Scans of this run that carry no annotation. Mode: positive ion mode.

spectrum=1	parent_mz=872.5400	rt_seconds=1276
#mz,I
533.1420,11
534.2417,5
592.1581,5
593.1440,100
594.1295,33

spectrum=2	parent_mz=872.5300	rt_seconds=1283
#mz,I
533.1877,16
534.2294,9
592.4543,10
593.2209,100
594.2231,40

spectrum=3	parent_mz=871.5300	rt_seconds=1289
#mz,I
533.1716,23
534.2119,6
592.1907,9
593.1685,100
594.1985,18

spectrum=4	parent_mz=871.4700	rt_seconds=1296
#mz,I
533.1515,24
534.2068,4
592.1265,14
593.1580,100
594.1461,12

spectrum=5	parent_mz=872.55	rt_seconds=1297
#mz,I
533.2383,14
534.2377,9
592.2338,6
593.1708,100
594.2120,30

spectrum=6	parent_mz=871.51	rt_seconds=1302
#mz,I
533.1610,32
534.2649,5
592.1392,14
593.1593,100
594.1888,16

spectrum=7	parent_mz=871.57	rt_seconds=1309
#mz,I
533.1278,30
534.2156,5
592.1672,9
593.1359,100
594.1948,15

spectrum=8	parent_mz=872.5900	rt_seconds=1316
#mz,I
533.1819,17
534.1206,8
592.4132,6
593.1793,100
594.1810,44
870.6527,4

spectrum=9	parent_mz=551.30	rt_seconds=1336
#mz,I
202.9461,4
223.1468,4
255.0815,15
264.9394,4
268.0677,4
291.0989,5
320.9297,4
347.0958,5
360.2426,3
413.0543,5
458.0612,100
459.1398,23
494.0686,5
535.1926,11

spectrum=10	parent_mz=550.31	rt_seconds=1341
#mz,I
202.9841,8
209.0809,4
254.9012,13
305.8572,3
368.9528,3
399.1638,4
458.0742,100
535.1943,12

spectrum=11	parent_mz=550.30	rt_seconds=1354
#mz,I
180.7924,5
203.0118,8
248.2599,5
255.1023,13
263.0699,6
344.3407,7
347.1260,5
360.9327,8
391.7080,5
443.1691,7
457.2464,6
458.0208,100
534.4955,5
535.2129,16

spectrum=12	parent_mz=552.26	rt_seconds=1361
#mz,I
228.8485,14
283.3425,13
308.9515,17
336.1187,30
359.8619,13
366.1603,17
406.0452,20
407.1269,11
410.0232,13
458.1527,14
459.0554,100
460.3113,26
471.3167,19
472.2158,80

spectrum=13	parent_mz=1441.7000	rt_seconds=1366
#mz,I
897.1785,100

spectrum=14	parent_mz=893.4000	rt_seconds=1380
#mz,I
539.1207,100
540.2063,7
614.0615,19
614.8911,43
615.9707,4
777.5773,4

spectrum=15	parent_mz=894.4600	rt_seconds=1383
#mz,I
470.2550,7
539.1936,74
540.2095,33
549.2651,3
582.8258,3
583.6476,4
615.0044,100
615.9865,27
636.6965,4
705.6733,4

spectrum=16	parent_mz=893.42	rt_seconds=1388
#mz,I
538.5067,5
539.2412,100
540.1877,9
578.8071,6
614.0527,21
614.9595,79
615.9557,6
856.3794,3

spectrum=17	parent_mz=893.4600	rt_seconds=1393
#mz,I
539.1626,100
540.2477,7
614.2010,13
614.9711,53
615.9521,8

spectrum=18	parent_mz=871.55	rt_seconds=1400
#mz,I
533.1917,33
534.2090,8
592.1709,17
593.1604,100
594.1636,16

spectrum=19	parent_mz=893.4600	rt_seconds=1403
#mz,I
539.1631,100
540.3345,5
582.6602,3
614.0247,13
614.9098,61
616.0625,4
773.6056,3

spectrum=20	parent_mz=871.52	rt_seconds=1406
#mz,I
533.1533,33
534.2195,5
548.0637,4
592.2025,16
593.1094,100
594.1132,14

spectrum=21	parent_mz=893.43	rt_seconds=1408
#mz,I
539.2401,100
540.2817,3
582.5082,6
613.6764,4
614.2909,13
614.9579,78
615.9307,6

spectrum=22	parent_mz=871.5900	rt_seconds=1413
#mz,I
533.2197,35
534.1777,6
592.2114,14
593.1492,100
594.1925,17

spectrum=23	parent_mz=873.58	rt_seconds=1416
#mz,I
533.1804,14
534.2402,25
535.2485,5
536.2642,5
592.2449,6
593.1575,64
594.1589,100
595.1744,39
596.2102,5

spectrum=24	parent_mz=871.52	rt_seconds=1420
#mz,I
533.1646,37
534.1483,7
592.0977,11
593.1577,100
594.1909,16

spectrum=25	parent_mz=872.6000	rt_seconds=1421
#mz,I
533.1873,25
534.1853,17
592.1412,9
593.1672,100
594.2009,43
595.1975,4

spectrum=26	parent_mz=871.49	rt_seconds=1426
#mz,I
533.1869,36
534.2222,7
592.1411,11
593.1359,100
594.1385,23

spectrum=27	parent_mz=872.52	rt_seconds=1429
#mz,I
533.2405,30
534.2284,15
592.1771,15
593.1895,100
594.1737,48

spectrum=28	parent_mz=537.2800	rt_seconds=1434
#mz,I
216.0741,20
338.8046,11
383.0648,8
385.0784,12
412.7478,8
444.0005,100
445.1539,58
457.8427,19
468.7307,5
519.1982,7

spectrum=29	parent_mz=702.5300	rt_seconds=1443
#mz,I
335.8367,59
498.4225,18
566.3772,100
634.6372,75
675.4055,22

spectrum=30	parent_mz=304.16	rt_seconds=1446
#mz,I
91.0714,23
212.1244,100

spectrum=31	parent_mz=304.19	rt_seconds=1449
#mz,I
91.0781,14
212.1282,100

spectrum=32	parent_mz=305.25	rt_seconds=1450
#mz,I
91.0506,25
212.1948,100
213.1458,9

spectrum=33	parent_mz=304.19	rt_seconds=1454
#mz,I
91.0500,22
212.1301,100

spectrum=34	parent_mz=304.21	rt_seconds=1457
#mz,I
91.0268,21
212.0728,100
289.8854,3

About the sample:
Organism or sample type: Microcystis aeruginosa
Acquired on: LCQ Classic
Title: Microcystis aeruginosa
Tags: proteomics
